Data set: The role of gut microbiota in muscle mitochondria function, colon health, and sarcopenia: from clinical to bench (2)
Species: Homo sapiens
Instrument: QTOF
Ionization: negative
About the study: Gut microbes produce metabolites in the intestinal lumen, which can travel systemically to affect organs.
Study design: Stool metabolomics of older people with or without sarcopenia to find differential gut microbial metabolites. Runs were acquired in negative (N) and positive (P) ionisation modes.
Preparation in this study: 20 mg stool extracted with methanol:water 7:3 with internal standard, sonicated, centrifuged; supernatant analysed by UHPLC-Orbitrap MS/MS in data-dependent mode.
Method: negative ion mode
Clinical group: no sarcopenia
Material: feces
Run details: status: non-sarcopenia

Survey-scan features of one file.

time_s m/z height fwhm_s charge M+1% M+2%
720 514.891 1.1e3 176 - - -
722 431.315 3.5e2 2 - - -
723 650.865 6.0e2 134 - - -
723 137.892 4.2e2 4 - - -
723 983.989 2.7e2 5 - - -
723 60.988 5.3e2 112 - - -
723 469.911 3.1e2 3 - - -
724 103.977 1.1e3 3 - - -
724 156.944 8.2e2 3 - - -
724 97.932 5.7e2 2 - - -
724 84.939 4.9e2 2 - - -
724 485.280 4.7e2 3 - - -
725 79.958 4.9e2 5 - - -
725 198.931 6.1e2 2 - - -
726 493.292 8.8e2 5 - - -
726 138.019 7.2e2 2 - - -
726 363.250 6.3e2 2 - - -
726 181.072 4.9e2 2 - - -
726 156.990 8.4e2 2 - - -
726 255.232 4.7e2 2 - - -
726 509.286 3.7e2 3 - - -
727 281.247 1.1e3 4 - - -
727 269.248 4.0e2 5 - - -
727 283.263 2.9e2 3 - - -
727 365.030 8.6e2 2 - - -
728 174.966 3.3e2 3 - - -
728 151.060 2.5e2 4 - - -
728 157.035 1.1e3 3 - - -
728 346.011 8.4e2 2 - - -
728 538.995 6.3e2 7 - - -
728 254.997 5.4e2 3 - - -
728 696.980 4.7e2 4 - - -
729 599.005 9.3e2 3 - - -
729 361.988 7.3e2 9 - - -
729 616.979 5.7e2 4 - - -
729 412.986 4.5e2 6 - - -
729 520.994 3.9e2 2 - - -
729 202.986 3.8e2 7 - - -
729 756.993 7.1e2 2 - - -
729 334.974 6.7e2 7 - - -
729 694.960 6.0e2 3 - - -
729 336.971 3.7e2 4 - - -
730 772.971 1.1e3 3 - - -
730 848.956 1.1e3 2 - - -
730 632.955 9.3e2 4 - - -
730 174.993 9.1e2 8 - - -
730 554.945 6.8e2 4 - - -
730 792.941 5.3e2 3 - - -
730 930.958 4.8e2 2 - - -
730 428.962 3.6e2 7 - - -
730 868.927 3.2e2 2 - - -
730 790.943 7.5e2 4 - - -
730 568.925 6.8e2 3 - - -
730 129.023 6.5e2 4 - - -
730 710.936 6.4e2 3 - - -
730 131.973 5.8e2 6 - - -
730 570.920 5.4e2 4 - - -
730 866.928 5.3e2 2 - - -
730 728.910 4.6e2 2 - - -
730 476.963 4.2e2 5 - - -
730 190.984 4.1e2 3 - - -
730 354.939 3.0e2 5 - - -
731 156.982 1.0e3 6 - - -
731 414.928 8.6e2 4 - - -
731 238.969 7.8e2 6 - - -
731 396.957 5.6e2 4 - - -
731 350.946 5.4e2 12 - - -
731 634.952 4.5e2 4 - - -
731 588.894 3.9e2 2 - - -
731 474.967 8.8e2 6 - - -
731 175.963 8.2e2 8 - - -
731 368.922 8.1e2 6 - - -
731 388.888 6.7e2 6 - - -
731 386.891 5.4e2 6 - - -
731 650.928 5.2e2 4 - - -
731 231.978 4.9e2 7 - - -
731 413.912 4.8e2 7 - - -
731 177.957 4.0e2 5 - - -
731 652.922 3.5e2 4 - - -
731 628.873 2.8e2 5 - - -
731 87.983 2.6e2 2 - - -
732 370.918 6.6e2 8 - - -
732 316.978 4.5e2 9 - - -
732 239.945 4.2e2 6 - - -
732 221.024 2.8e2 5 - - -
732 212.927 9.7e2 8 - - -
732 352.917 9.3e2 9 - - -
732 415.906 4.0e2 5 - - -
732 240.968 3.2e2 2 - - -
732 389.967 2.8e2 3 - - -
733 237.950 1.1e3 8 - - -
733 352.942 5.2e2 9 - - -
733 263.035 3.8e2 5 - - -
733 254.997 3.1e2 2 - - -
733 395.939 2.9e2 5 - - -
733 151.918 3.5e2 6 - - -
733 510.907 3.3e2 4 - - -
733 159.939 2.9e2 2 - - -
734 204.000 7.9e2 11 - - -
734 176.985 6.7e2 13 - - -
734 190.979 4.7e2 6 - - -
734 269.248 3.5e2 3 - - -
734 151.060 2.7e2 4 - - -
734 270.974 9.7e2 13 - - -
734 379.961 7.4e2 9 - - -
734 181.072 4.9e2 6 - - -
734 255.231 3.2e2 6 - - -
735 377.966 8.1e2 10 - - -
735 381.957 5.3e2 9 - - -
735 370.889 4.7e2 7 - - -
735 372.885 4.9e2 10 - - -
735 194.881 2.8e2 4 - - -
736 276.931 6.1e2 8 - - -
736 103.977 5.8e2 6 - - -
736 101.002 3.7e2 10 - - -
736 61.989 9.9e2 8 - - -
736 129.870 4.5e2 8 - - -
737 214.896 6.5e2 8 - - -
737 186.886 5.9e2 5 - - -
737 150.938 5.3e2 6 - - -
737 197.963 3.0e2 3 - - -
737 274.917 5.9e2 11 - - -
737 981.015 4.8e2 15 - - -
737 242.919 4.0e2 2 - - -
737 167.904 3.6e2 4 - - -
738 213.906 6.0e2 5 - - -
738 148.968 5.7e2 9 - - -
738 188.882 5.2e2 7 - - -
738 215.901 4.3e2 6 - - -
738 240.924 7.9e2 5 - - -
738 212.902 5.7e2 10 - - -
738 206.975 5.2e2 4 - - -
739 201.957 7.7e2 6 - - -
739 127.874 5.5e2 7 - - -
739 178.951 4.4e2 8 - - -
739 193.854 3.6e2 2 - - -
739 160.936 2.6e2 3 - - -
740 194.956 1.1e3 8 - - -
740 189.861 9.6e2 4 - - -
740 216.880 8.9e2 4 - - -
740 218.876 5.1e2 3 - - -
740 170.833 5.1e2 3 - - -
740 159.940 3.5e2 3 - - -
740 191.858 1.1e3 4 - - -
740 177.913 9.0e2 4 - - -
740 141.937 6.3e2 4 - - -
740 147.861 5.0e2 2 - - -
740 245.895 3.4e2 2 - - -
741 168.834 4.4e2 4 - - -
741 172.830 3.8e2 3 - - -
742 168.914 9.8e2 6 - - -
742 170.911 8.0e2 4 - - -
742 94.981 5.3e2 4 - - -
742 182.930 4.2e2 5 - - -
742 208.825 3.8e2 6 - - -
742 190.853 9.6e2 5 - - -
742 166.835 9.5e2 5 - - -
742 955.968 9.2e2 5 - - -
742 144.870 4.7e2 2 - - -
742 94.926 4.7e2 3 - - -
742 196.811 4.4e2 22 - - -
742 192.850 4.0e2 3 - - -
742 163.839 3.3e2 4 - - -
742 294.853 3.2e2 5 - - -
743 193.815 1.0e3 21 - - -
743 171.889 1.0e3 3 - - -
743 172.882 6.4e2 10 - - -
743 146.866 6.4e2 2 - - -
743 92.929 6.2e2 4 - - -
743 198.808 6.0e2 20 - - -
743 173.886 5.3e2 6 - - -
743 277.770 2.6e2 5 - - -
744 198.907 1.1e3 16 - - -
744 216.854 8.8e2 7 - - -
744 97.932 7.6e2 14 - - -
744 201.905 4.1e2 9 - - -
744 253.847 3.6e2 3 - - -
744 252.842 2.5e2 2 - - -
744 115.921 6.2e2 10 - - -
744 243.790 5.9e2 8 - - -
744 161.915 3.9e2 6 - - -
745 134.867 5.2e2 19 - - -
745 101.925 5.1e2 14 - - -
745 218.874 4.7e2 5 - - -
745 199.850 4.2e2 7 - - -
745 280.867 3.6e2 6 - - -
745 277.893 3.3e2 4 - - -
745 202.941 2.9e2 6 - - -
746 245.895 8.7e2 7 - - -
746 241.793 7.9e2 9 - - -
746 217.869 5.0e2 10 - - -
746 214.896 3.5e2 4 - - -
747 177.913 8.8e2 8 - - -
747 259.816 7.0e2 12 - - -
747 141.937 4.0e2 5 - - -
747 203.832 3.4e2 5 - - -
748 201.834 3.9e2 11 - - -
749 201.958 3.2e2 3 - - -
749 217.864 3.8e2 10 - - -
750 983.990 4.1e2 40 - - -
